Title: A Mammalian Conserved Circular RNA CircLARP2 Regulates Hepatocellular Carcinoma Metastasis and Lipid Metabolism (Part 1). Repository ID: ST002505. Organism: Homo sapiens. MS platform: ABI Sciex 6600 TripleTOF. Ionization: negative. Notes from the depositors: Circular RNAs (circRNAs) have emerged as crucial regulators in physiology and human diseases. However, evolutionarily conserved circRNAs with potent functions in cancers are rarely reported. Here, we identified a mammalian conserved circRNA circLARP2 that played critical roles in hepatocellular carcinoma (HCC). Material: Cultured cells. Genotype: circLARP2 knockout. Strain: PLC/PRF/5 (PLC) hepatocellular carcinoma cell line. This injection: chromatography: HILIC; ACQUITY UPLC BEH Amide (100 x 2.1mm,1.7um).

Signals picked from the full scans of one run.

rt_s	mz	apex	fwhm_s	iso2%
713	889.586	1.2e5	6	-
714	1196.794	5.2e5	6	32
714	854.632	3.7e5	8	-
714	994.602	3.0e5	10	-
714	668.586	1.2e5	5	-
714	864.575	1.1e5	9	-
714	1616.208	1.0e5	5	-
714	942.591	1.0e5	5	-
715	868.649	9.1e5	13	-
715	794.534	7.3e5	7	19
715	824.546	2.6e5	7	24
715	880.647	2.3e5	7	-
715	958.618	1.8e5	7	-
715	1564.171	1.2e5	8	-
715	709.462	1.1e5	4	-
715	844.506	1.1e5	7	-
715	1498.916	1.0e5	5	-
715	1280.094	9.9e4	4	-
715	1544.918	9.8e4	5	-
716	600.515	1.2e6	7	41
716	844.550	6.8e5	7	-
716	824.620	5.5e5	10	-
716	678.532	4.9e5	6	-
716	760.589	2.6e5	8	-
716	654.571	2.5e5	6	-
716	1138.750	2.1e5	6	-
716	690.546	2.1e5	9	-
716	1292.095	2.0e5	4	-
716	242.944	1.7e5	11	-
716	1170.778	1.4e5	9	-
716	872.566	1.2e5	9	-
716	724.530	1.2e5	10	-
716	1424.171	1.2e5	6	-
716	1343.109	1.0e5	4	-
717	952.630	5.8e5	7	24
717	627.534	4.2e5	6	-
717	786.532	3.5e5	10	-
717	915.619	1.5e5	7	-
717	649.554	1.5e5	4	-
718	1310.103	4.2e5	5	-
